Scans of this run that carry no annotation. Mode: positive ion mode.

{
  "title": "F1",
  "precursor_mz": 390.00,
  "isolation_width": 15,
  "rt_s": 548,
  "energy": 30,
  "mass": [57.071,64.978,69.071,71.086,80.948,89.060,90.977,95.086,149.023,167.034,195.122,197.201,377.351,385.289],
  "RelativeIntensity": [192,143,163,236,219,168,145,157,999,205,171,358,129,145]
}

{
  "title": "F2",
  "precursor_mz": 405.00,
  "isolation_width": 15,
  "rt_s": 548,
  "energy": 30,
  "mass": [57.071,64.978,67.055,69.071,71.086,80.948,89.060,90.977,95.086,107.053,109.101,195.123,399.307,399.352],
  "RelativeIntensity": [338,358,271,301,306,999,295,284,258,456,257,296,332,601]
}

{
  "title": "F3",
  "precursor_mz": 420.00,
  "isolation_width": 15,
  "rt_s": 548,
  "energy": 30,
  "mass": [57.071,64.978,71.086,80.948,85.102,89.060,90.977,119.086,127.148,149.023,237.079,239.149,413.266,417.345],
  "RelativeIntensity": [476,191,999,351,496,250,163,915,153,774,378,199,231,142]
}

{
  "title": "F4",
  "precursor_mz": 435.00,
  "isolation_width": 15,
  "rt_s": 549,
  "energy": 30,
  "mass": [57.071,64.978,69.071,80.948,81.070,82.945,89.060,90.977,133.086,158.964,226.951,237.079,239.149,429.318],
  "RelativeIntensity": [196,232,150,496,135,147,501,999,222,188,342,320,347,234]
}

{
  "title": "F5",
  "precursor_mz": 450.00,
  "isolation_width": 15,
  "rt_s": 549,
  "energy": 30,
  "mass": [57.071,59.061,64.978,69.071,71.086,80.948,85.102,89.060,90.977,95.086,149.023,239.148,428.134,443.336],
  "RelativeIntensity": [595,555,653,398,376,999,375,865,455,439,841,614,385,754]
}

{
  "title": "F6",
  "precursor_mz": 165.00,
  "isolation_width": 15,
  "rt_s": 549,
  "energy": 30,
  "mass": [51.940,89.071,90.948,104.964,109.065,119.951,122.974,123.080,132.959,157.018,158.017,158.154,163.039,163.112],
  "RelativeIntensity": [189,239,224,234,252,182,202,199,453,245,237,196,227,999]
}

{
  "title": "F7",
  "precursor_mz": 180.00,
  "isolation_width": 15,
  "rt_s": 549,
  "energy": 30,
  "mass": [51.941,95.086,102.948,116.966,119.951,123.080,130.982,132.959,144.997,159.013,163.977,173.078,177.956,178.107],
  "RelativeIntensity": [200,151,155,359,219,183,285,297,150,999,250,150,180,151]
}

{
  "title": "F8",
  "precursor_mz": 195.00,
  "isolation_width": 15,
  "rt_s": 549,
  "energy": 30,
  "mass": [57.071,69.071,74.097,81.070,83.086,95.086,109.101,111.117,132.102,139.112,156.998,172.993,187.009,195.174],
  "RelativeIntensity": [308,353,559,270,185,322,222,189,228,314,525,220,999,234]
}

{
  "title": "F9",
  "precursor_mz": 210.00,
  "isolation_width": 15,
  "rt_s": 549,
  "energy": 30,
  "mass": [57.071,80.948,95.050,141.000,149.023,158.027,160.917,171.014,186.969,187.009,192.962,201.024,202.964,209.117],
  "RelativeIntensity": [124,253,111,187,180,112,258,480,313,214,129,778,999,120]
}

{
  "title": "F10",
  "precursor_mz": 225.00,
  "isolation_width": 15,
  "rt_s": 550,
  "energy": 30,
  "mass": [57.071,81.070,90.977,93.070,95.049,95.086,141.000,165.054,171.014,185.029,187.008,201.024,215.040,224.128],
  "RelativeIntensity": [211,215,999,306,288,215,214,224,212,521,188,336,812,438]
}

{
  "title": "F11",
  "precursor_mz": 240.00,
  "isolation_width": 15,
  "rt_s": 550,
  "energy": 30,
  "mass": [57.071,58.066,81.070,91.058,95.086,123.117,201.024,223.063,226.893,231.035,235.169,237.079,238.080,239.071],
  "RelativeIntensity": [225,414,165,193,181,150,186,274,174,176,123,999,225,227]
}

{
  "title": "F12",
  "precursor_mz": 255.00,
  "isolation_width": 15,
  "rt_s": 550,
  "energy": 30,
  "mass": [51.941,57.071,69.071,80.948,81.070,90.977,95.086,109.101,209.117,215.040,218.868,245.050,249.184,251.126],
  "RelativeIntensity": [244,518,271,261,351,314,414,250,229,368,304,321,999,248]
}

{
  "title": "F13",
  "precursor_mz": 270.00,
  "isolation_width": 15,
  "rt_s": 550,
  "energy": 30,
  "mass": [51.941,57.071,69.071,70.066,71.086,81.070,88.076,95.086,106.086,109.102,218.868,219.875,220.884,236.878],
  "RelativeIntensity": [620,856,322,326,472,399,556,503,361,349,999,394,617,331]
}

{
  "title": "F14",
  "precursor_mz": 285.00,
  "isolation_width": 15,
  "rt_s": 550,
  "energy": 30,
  "mass": [51.941,57.071,69.071,81.070,95.086,102.948,149.023,208.883,218.868,220.884,236.879,282.278,283.258,284.295],
  "RelativeIntensity": [372,446,417,312,364,438,276,381,816,999,281,797,298,628]
}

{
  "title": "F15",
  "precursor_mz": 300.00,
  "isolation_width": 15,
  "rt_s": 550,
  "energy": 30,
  "mass": [57.071,69.071,80.949,81.070,90.977,95.086,109.101,218.868,219.870,220.885,226.894,236.878,254.887,268.905],
  "RelativeIntensity": [453,281,261,269,537,363,250,999,289,481,375,339,294,271]
}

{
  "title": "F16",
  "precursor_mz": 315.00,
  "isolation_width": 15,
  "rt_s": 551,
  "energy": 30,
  "mass": [57.071,69.071,71.086,81.070,83.086,91.058,93.037,95.086,209.117,218.868,237.112,309.203,311.097,313.273],
  "RelativeIntensity": [636,206,398,214,203,328,344,277,411,257,386,391,227,999]
}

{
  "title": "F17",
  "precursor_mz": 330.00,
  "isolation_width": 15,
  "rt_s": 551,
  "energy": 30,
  "mass": [57.071,71.086,75.027,80.948,81.070,93.037,95.086,98.985,109.101,313.273,325.292,326.296,327.077,330.337],
  "RelativeIntensity": [101,80,263,73,74,999,103,100,72,73,418,99,101,86]
}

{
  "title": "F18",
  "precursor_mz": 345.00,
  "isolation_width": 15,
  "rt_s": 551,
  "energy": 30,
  "mass": [57.071,59.032,61.011,71.086,73.047,75.027,77.042,79.022,91.058,93.037,105.073,329.323,330.326,341.305],
  "RelativeIntensity": [260,173,233,186,157,319,668,187,552,831,155,999,253,330]
}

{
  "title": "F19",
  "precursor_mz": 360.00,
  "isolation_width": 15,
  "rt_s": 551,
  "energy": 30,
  "mass": [57.071,69.071,71.086,80.948,81.070,90.977,93.037,95.086,158.964,323.276,341.304,353.266,354.269,355.279],
  "RelativeIntensity": [249,97,171,121,150,352,302,179,101,90,206,999,279,116]
}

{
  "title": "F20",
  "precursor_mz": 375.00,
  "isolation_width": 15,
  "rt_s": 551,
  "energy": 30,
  "mass": [57.071,64.978,69.071,71.086,77.042,80.948,81.070,89.060,90.977,91.058,93.037,95.086,167.055,195.123],
  "RelativeIntensity": [611,520,419,384,448,707,359,352,464,782,999,448,330,350]
}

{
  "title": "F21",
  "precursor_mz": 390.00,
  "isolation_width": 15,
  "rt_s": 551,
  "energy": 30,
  "mass": [57.071,64.978,69.070,71.086,80.948,81.070,89.060,90.977,95.086,149.023,167.034,195.123,197.201,377.351],
  "RelativeIntensity": [171,175,161,252,236,117,214,138,116,999,189,117,305,219]
}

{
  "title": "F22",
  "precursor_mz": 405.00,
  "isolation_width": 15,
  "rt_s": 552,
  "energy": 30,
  "mass": [57.071,64.978,69.070,71.086,80.948,81.070,89.060,90.977,95.086,107.052,109.101,195.123,399.306,399.353],
  "RelativeIntensity": [406,381,307,293,999,233,295,310,297,324,232,371,343,522]
}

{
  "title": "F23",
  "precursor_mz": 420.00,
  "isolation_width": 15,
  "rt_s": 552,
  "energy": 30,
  "mass": [57.071,64.978,69.071,71.086,80.948,85.102,89.060,90.977,119.086,149.023,237.079,239.149,413.266,417.344],
  "RelativeIntensity": [398,215,128,748,283,412,197,173,999,627,319,157,226,173]
}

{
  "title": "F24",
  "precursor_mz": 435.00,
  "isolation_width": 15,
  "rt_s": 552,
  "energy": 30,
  "mass": [57.071,64.978,69.071,80.948,89.060,90.977,95.086,109.101,133.086,158.964,226.951,237.079,239.149,429.320],
  "RelativeIntensity": [463,405,272,899,795,999,305,275,358,321,838,503,700,497]
}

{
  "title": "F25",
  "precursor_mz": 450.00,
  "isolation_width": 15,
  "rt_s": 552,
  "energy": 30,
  "mass": [57.071,59.061,64.978,69.071,80.948,89.060,90.977,95.086,133.086,149.023,239.148,428.133,443.333,445.160],
  "RelativeIntensity": [494,534,574,464,899,779,572,462,377,763,516,566,999,387]
}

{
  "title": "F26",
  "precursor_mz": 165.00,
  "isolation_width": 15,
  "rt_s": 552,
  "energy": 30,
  "mass": [51.941,89.071,90.948,104.964,109.065,119.951,122.974,123.081,132.959,157.018,158.017,158.154,163.039,163.112],
  "RelativeIntensity": [226,228,211,266,282,199,252,197,502,254,239,188,241,999]
}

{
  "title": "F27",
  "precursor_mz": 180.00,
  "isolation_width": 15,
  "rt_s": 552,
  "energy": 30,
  "mass": [51.941,95.086,102.948,116.966,119.951,123.081,130.982,132.959,144.997,159.013,160.014,163.977,177.956,178.107],
  "RelativeIntensity": [267,173,171,386,264,200,309,329,179,999,152,270,195,161]
}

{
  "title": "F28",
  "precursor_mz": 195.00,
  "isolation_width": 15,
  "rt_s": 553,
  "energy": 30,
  "mass": [57.071,69.071,74.097,81.070,83.086,95.086,111.117,121.101,132.102,139.112,156.998,172.993,187.009,195.174],
  "RelativeIntensity": [225,365,566,232,193,258,196,197,214,299,549,252,999,216]
}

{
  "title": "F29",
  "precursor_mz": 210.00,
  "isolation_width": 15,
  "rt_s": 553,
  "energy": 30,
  "mass": [80.948,95.050,141.000,149.023,160.917,171.014,177.957,186.969,187.009,188.948,192.962,201.024,202.964,209.116],
  "RelativeIntensity": [300,116,160,174,261,458,116,300,266,129,129,765,999,131]
}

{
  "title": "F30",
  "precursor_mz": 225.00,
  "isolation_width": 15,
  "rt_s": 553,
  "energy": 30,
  "mass": [57.071,81.070,90.977,93.070,95.050,95.086,141.000,165.055,171.014,185.029,187.010,201.024,215.040,224.128],
  "RelativeIntensity": [128,149,999,194,191,124,154,133,159,442,129,246,601,302]
}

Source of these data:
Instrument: Thermo Q Exactive Orbitrap
Run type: standard
Material: small molecule standard mixes
Method: positive ion mode, C18 reversed phase
This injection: pulldowngroup: standards; sample source: standards (STD); chromatography: Reversed phase; Thermo Hypersil GOLD aQ C18 (100 x 2.1mm,1.9um)
Dataset: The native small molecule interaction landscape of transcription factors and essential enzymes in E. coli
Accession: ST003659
